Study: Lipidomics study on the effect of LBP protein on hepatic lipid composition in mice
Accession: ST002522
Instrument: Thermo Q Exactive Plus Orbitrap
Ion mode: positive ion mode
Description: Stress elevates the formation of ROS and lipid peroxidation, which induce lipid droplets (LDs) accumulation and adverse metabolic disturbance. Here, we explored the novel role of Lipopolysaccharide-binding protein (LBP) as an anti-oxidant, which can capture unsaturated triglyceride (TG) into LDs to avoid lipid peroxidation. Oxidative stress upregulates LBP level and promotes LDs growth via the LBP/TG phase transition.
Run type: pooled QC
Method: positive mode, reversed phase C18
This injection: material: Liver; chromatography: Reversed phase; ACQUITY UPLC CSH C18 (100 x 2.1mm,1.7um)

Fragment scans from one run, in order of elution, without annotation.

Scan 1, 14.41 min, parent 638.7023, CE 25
tall (above 40% of base peak): [264.270 265.273]
medium (10-40%): [250.254 251.257 266.276 283.284 620.628]
short (below 10%): [102.129 252.268 253.274 282.281 284.287 590.615 602.616]

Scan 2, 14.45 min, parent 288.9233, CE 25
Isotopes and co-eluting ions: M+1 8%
tall (above 40% of base peak): [90.978 220.936]

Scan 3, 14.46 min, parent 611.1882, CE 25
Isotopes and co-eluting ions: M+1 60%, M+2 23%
tall (above 40% of base peak): [355.072 356.073]
medium (10-40%): [91.058 167.057 239.096 240.096 285.010 286.011 299.063 300.065 313.274 337.275 419.996 575.507]
short (below 10%): [374.082 416.039 576.508 611.186]

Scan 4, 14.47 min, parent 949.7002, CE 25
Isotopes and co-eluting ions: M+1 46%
tall (above 40% of base peak): [181.048 253.070 265.142 461.364 505.353 547.360 603.444 631.458 661.467 677.462]
medium (10-40%): [349.238 377.275 433.331 449.294 489.359 561.377 633.456 649.458]

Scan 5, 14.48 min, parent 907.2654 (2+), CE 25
tall (above 40% of base peak): [239.096 299.064 355.072 356.071 359.030 429.091 430.091]
medium (10-40%): [88.113 167.056 225.043 240.096 300.063 301.537 360.027 577.522 599.501 605.551 647.507]

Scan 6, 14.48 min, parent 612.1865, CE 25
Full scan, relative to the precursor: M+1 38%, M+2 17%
tall (above 40% of base peak): [355.071 357.070]
medium (10-40%): [91.058 167.056 239.096 240.098 241.094 285.012 287.009 299.062 301.061 313.274 314.282 339.290 356.072 375.082 576.506 577.523]

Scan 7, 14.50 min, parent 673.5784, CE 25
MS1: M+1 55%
tall (above 40% of base peak): [673.576]
short (below 10%): [367.321 389.302 605.546]

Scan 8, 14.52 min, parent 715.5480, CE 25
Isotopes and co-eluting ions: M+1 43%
tall (above 40% of base peak): [647.562]
short (below 10%): [90.978]

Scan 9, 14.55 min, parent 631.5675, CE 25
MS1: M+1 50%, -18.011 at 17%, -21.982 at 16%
tall (above 40% of base peak): [631.567]
short (below 10%): [110.929 121.103 146.893 157.886 157.899 168.038 229.847 235.020 264.271 265.274 357.295 613.609]

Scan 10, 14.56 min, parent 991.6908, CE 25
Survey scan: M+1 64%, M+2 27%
tall (above 40% of base peak): [102.128 184.074 197.022 256.033 281.115 367.225 477.335 589.350 865.715]
medium (10-40%): [101.854 121.984 144.877 254.237 269.045 418.765 528.252 596.491 639.619]

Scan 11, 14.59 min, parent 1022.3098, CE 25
tall (above 40% of base peak): [102.129 301.559]
medium (10-40%): [107.812 142.336 430.176]

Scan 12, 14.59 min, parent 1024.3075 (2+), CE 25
tall (above 40% of base peak): [102.129 301.550]
medium (10-40%): [77.030 80.897 93.890 98.258 118.065 130.631 210.757 240.822 256.591 284.924 322.217 405.887]

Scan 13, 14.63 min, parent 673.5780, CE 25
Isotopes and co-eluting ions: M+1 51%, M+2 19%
tall (above 40% of base peak): [673.575]
short (below 10%): [339.291 361.272 369.336 391.318]

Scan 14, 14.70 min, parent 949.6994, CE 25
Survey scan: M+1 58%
tall (above 40% of base peak): [181.048 253.069 265.142 461.364 547.361 603.460 631.457 661.469 677.462]
medium (10-40%): [240.062 377.273 449.295 489.358 505.355 533.389 561.376 617.442 633.450]

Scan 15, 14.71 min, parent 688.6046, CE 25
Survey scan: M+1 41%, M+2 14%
tall (above 40% of base peak): [688.599]
medium (10-40%): [102.129]
short (below 10%): [89.061 116.988 133.087 147.828 319.228 360.030 361.027]

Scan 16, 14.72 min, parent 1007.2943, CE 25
tall (above 40% of base peak): [88.113]
medium (10-40%): [184.074 282.280 288.922 531.405]

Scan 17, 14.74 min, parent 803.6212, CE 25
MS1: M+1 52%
tall (above 40% of base peak): [803.620]
short (below 10%): [133.170 134.857 139.980 184.074 200.896 351.231 453.396 475.380 500.339 501.356 525.402 547.381 623.504 640.448 645.486 647.455 757.576]

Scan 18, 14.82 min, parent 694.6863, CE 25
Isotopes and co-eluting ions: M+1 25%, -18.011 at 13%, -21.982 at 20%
tall (above 40% of base peak): [264.270 632.637]
medium (10-40%): [282.280]
short (below 10%): [252.269 337.274 397.369 614.628]

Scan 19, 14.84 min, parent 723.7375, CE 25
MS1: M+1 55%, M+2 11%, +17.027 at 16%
tall (above 40% of base peak): [264.270 632.638]
medium (10-40%): [282.280 614.621]
short (below 10%): [252.269 398.278 399.281 578.530]

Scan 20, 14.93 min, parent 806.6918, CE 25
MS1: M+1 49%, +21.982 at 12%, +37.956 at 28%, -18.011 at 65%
tall (above 40% of base peak): [575.506]
medium (10-40%): [184.074]
short (below 10%): [81.071 95.086]

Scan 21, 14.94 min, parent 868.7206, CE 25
tall (above 40% of base peak): [868.713]
short (below 10%): [81.071 95.086 197.082 203.094 291.195 293.210 319.224 422.729 469.210 509.424 579.533 611.464 612.470 614.493]

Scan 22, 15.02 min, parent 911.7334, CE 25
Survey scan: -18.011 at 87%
tall (above 40% of base peak): [783.614 823.646 911.730]
medium (10-40%): [599.504 771.614 893.725]
short (below 10%): [317.210 335.221 461.365 487.381 501.362 577.523 629.471 655.495 671.524 741.597 781.624 782.640]

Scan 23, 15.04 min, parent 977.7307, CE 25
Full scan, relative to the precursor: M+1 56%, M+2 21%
tall (above 40% of base peak): [181.048 461.362 547.361 631.457 661.467 677.463]
medium (10-40%): [240.061 253.069 265.142 377.273 449.292 489.356 505.353 561.376 603.463 617.441 649.468 773.593]

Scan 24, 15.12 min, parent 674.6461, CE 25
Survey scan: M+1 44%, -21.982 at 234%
tall (above 40% of base peak): [674.645]
short (below 10%): [168.653]

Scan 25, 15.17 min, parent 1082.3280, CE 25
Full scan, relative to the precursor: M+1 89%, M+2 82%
tall (above 40% of base peak): [301.554]
medium (10-40%): [79.183 355.073 949.380]

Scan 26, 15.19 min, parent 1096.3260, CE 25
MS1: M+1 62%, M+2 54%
tall (above 40% of base peak): [249.194 449.394 516.955 525.926 619.730 780.276]

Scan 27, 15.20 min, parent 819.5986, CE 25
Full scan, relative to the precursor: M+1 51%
tall (above 40% of base peak): [489.357 661.469 677.463]
medium (10-40%): [181.048 240.061 253.070 265.142 377.278 405.227 449.296 461.362 505.356 561.377 589.447 617.442 631.457 633.472 773.594]

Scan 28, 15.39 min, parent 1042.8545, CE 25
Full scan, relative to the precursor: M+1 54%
tall (above 40% of base peak): [88.113]

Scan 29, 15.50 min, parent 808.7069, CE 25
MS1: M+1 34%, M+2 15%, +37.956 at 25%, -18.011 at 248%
tall (above 40% of base peak): [577.521]
medium (10-40%): [184.074]
short (below 10%): [81.071 88.113 95.086 549.490]

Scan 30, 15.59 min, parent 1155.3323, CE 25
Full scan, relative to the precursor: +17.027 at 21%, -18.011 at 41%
tall (above 40% of base peak): [87.645 94.213 97.280 301.541]

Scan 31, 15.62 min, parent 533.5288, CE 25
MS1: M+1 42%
tall (above 40% of base peak): [533.529]
short (below 10%): [133.376]

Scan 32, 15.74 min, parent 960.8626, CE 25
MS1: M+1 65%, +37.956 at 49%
tall (above 40% of base peak): [88.113]

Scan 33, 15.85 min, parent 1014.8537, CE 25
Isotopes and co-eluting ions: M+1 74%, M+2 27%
tall (above 40% of base peak): [88.113]

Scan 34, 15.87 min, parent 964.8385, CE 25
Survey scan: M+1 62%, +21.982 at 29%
tall (above 40% of base peak): [88.113]
medium (10-40%): [603.537]

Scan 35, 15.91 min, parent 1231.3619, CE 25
tall (above 40% of base peak): [110.923 148.140 208.171 299.063 319.184 355.071 562.966 820.138]

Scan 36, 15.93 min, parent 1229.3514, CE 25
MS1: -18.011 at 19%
tall (above 40% of base peak): [301.529]
medium (10-40%): [111.416 158.284 390.820 720.278 736.314]

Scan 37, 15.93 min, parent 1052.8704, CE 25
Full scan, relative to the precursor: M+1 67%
tall (above 40% of base peak): [102.129]

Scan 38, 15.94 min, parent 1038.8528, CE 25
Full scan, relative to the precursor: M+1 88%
tall (above 40% of base peak): [88.113]

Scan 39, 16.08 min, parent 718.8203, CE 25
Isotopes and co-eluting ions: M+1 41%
tall (above 40% of base peak): [718.820]
short (below 10%): [79.872 184.074 577.524]

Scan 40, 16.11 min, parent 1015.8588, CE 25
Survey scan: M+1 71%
tall (above 40% of base peak): [88.113]
short (below 10%): [89.116]

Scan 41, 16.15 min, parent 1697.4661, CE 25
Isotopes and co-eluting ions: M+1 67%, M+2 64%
tall (above 40% of base peak): [573.490 599.506]
medium (10-40%): [547.474 549.490 571.475 575.507]
short (below 10%): [81.071 83.087 95.087 109.102 121.102 123.118 135.118 237.222 263.237 301.535 545.457 853.722]

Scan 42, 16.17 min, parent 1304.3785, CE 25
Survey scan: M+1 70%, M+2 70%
tall (above 40% of base peak): [134.118 138.163 207.036 299.062 355.071 799.952 814.675 1232.821]

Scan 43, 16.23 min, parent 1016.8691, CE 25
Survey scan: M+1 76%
tall (above 40% of base peak): [88.113]

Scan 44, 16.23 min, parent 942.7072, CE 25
tall (above 40% of base peak): [88.113]
medium (10-40%): [89.116]
short (below 10%): [942.708]

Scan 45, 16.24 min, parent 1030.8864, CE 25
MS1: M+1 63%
tall (above 40% of base peak): [102.129]

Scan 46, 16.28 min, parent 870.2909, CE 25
tall (above 40% of base peak): [144.880 213.970 245.974 301.776 527.572 578.530 700.265]

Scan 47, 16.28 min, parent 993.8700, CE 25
tall (above 40% of base peak): [88.113]
short (below 10%): [89.116 925.728]

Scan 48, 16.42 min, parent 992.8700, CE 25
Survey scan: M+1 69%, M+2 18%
tall (above 40% of base peak): [88.113]
short (below 10%): [603.537]

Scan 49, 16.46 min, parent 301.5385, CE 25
tall (above 40% of base peak): [81.691 115.305 274.719]

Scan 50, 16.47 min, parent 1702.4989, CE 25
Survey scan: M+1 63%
tall (above 40% of base peak): [573.490 575.505 601.521]
medium (10-40%): [547.474 549.490 599.506]
short (below 10%): [81.071 95.086 109.102 121.102 237.222 263.238 574.493 576.509 602.525]

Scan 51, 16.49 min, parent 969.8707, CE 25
tall (above 40% of base peak): [88.113]
short (below 10%): [89.116]

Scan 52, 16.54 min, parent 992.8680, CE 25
tall (above 40% of base peak): [88.113]

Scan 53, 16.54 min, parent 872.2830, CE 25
tall (above 40% of base peak): [575.504]
medium (10-40%): [106.968 123.963 169.882 608.200 859.791]

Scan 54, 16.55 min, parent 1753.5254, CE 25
tall (above 40% of base peak): [551.505 575.506 577.521 599.506 601.522]
medium (10-40%): [81.071 95.086 109.102 121.102 313.275 552.509 573.490 576.509 578.524 600.509 603.537 623.506 624.511]

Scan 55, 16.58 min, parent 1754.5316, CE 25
tall (above 40% of base peak): [573.490 575.506 577.521 599.506 601.522 625.522]
medium (10-40%): [81.071 95.086 109.102 121.102 163.149 243.212 261.222 313.275 339.291 578.525 600.510 603.538]

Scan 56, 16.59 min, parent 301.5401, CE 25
tall (above 40% of base peak): [105.471 109.628 110.921 112.710 178.844 231.355]

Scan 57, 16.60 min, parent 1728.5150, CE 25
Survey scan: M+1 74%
tall (above 40% of base peak): [573.490 577.522 599.507]
medium (10-40%): [81.071 95.086 163.149 243.212 261.222 313.275 339.291 575.506]
short (below 10%): [93.071 109.102 121.102 135.118 265.254 578.525 601.522]

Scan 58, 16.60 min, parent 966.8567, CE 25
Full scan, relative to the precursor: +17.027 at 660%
tall (above 40% of base peak): [88.113]

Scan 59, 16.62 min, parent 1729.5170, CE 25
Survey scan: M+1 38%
tall (above 40% of base peak): [573.490 577.522 578.525 599.506]
medium (10-40%): [81.071 95.086 121.102 163.149 243.212 261.222 313.275 339.291 574.493 575.506 576.510 600.510 601.522]
short (below 10%): [109.102]

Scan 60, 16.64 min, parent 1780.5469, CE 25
tall (above 40% of base peak): [575.506 577.522 599.507 625.522 651.538]
medium (10-40%): [81.071 95.086 109.102 121.102 135.118 313.279 315.269 339.291 573.490 601.522 603.538 627.537 907.777]

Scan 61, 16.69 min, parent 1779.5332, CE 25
tall (above 40% of base peak): [577.521]
medium (10-40%): [203.180 269.227 287.238 313.276 339.291 599.507 625.522]
short (below 10%): [81.071 83.086 95.086 109.102 119.086 121.102 133.102 135.117 265.254 575.505]

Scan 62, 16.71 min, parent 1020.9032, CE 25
tall (above 40% of base peak): [88.113]
short (below 10%): [102.129]

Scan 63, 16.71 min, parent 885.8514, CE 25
tall (above 40% of base peak): [262.254 264.270]
medium (10-40%): [263.257 265.273 585.583 610.595 611.599 613.614 867.840]
short (below 10%): [95.086 578.526 584.579 612.610]

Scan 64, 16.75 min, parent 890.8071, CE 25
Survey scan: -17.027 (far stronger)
tall (above 40% of base peak): [81.071 85.103 223.023 264.270 577.521 591.522]
medium (10-40%): [95.087 697.350]

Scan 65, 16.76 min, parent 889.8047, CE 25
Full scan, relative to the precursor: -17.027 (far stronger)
tall (above 40% of base peak): [81.071 83.087 93.071 95.086 109.102 111.117 121.102 577.522 578.524 589.512 590.523 591.530 592.536 593.540 601.515 604.534 615.526 616.537]

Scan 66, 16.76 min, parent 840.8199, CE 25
tall (above 40% of base peak): [262.254 264.270]
medium (10-40%): [584.580 586.595]
short (below 10%): [95.086 364.359 558.563]

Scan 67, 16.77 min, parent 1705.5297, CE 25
tall (above 40% of base peak): [575.505 577.521]
medium (10-40%): [549.490 601.522 603.537]
short (below 10%): [81.071 83.087 95.086 109.102 265.254 576.509 578.525]

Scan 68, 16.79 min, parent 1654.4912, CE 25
tall (above 40% of base peak): [549.490 575.506 577.522]
medium (10-40%): [523.474 550.493 551.506 576.509]
short (below 10%): [81.071 83.087 95.086 97.102 109.102 239.238 265.253 552.509 578.523 601.523 603.539]

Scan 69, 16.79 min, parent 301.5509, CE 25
tall (above 40% of base peak): [301.554]
medium (10-40%): [80.499 94.786 103.418 110.722 232.133 289.943]

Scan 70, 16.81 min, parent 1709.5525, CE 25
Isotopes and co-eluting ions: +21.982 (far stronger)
tall (above 40% of base peak): [575.506 576.509 577.516 578.523 602.525]
medium (10-40%): [81.071 95.086 549.491 550.494 551.502 552.508 579.528 601.522 603.530 604.537]
short (below 10%): [83.087 109.102 553.512]

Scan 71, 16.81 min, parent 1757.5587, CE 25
tall (above 40% of base peak): [601.521]
medium (10-40%): [575.506 577.521 603.537]
short (below 10%): [81.071 95.086 109.102 121.102 263.238 265.254 602.525]

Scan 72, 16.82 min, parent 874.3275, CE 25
tall (above 40% of base peak): [124.844 144.886 146.981 174.911 189.111 551.310]

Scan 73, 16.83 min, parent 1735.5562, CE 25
tall (above 40% of base peak): [575.506 576.509 577.517 578.523 579.528 601.522 602.525 603.529]
medium (10-40%): [81.071 95.086 109.102 604.536]
short (below 10%): [83.087 123.118 263.238 265.253 580.531 605.543]

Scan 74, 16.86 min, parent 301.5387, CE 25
tall (above 40% of base peak): [110.929 168.029 264.204]
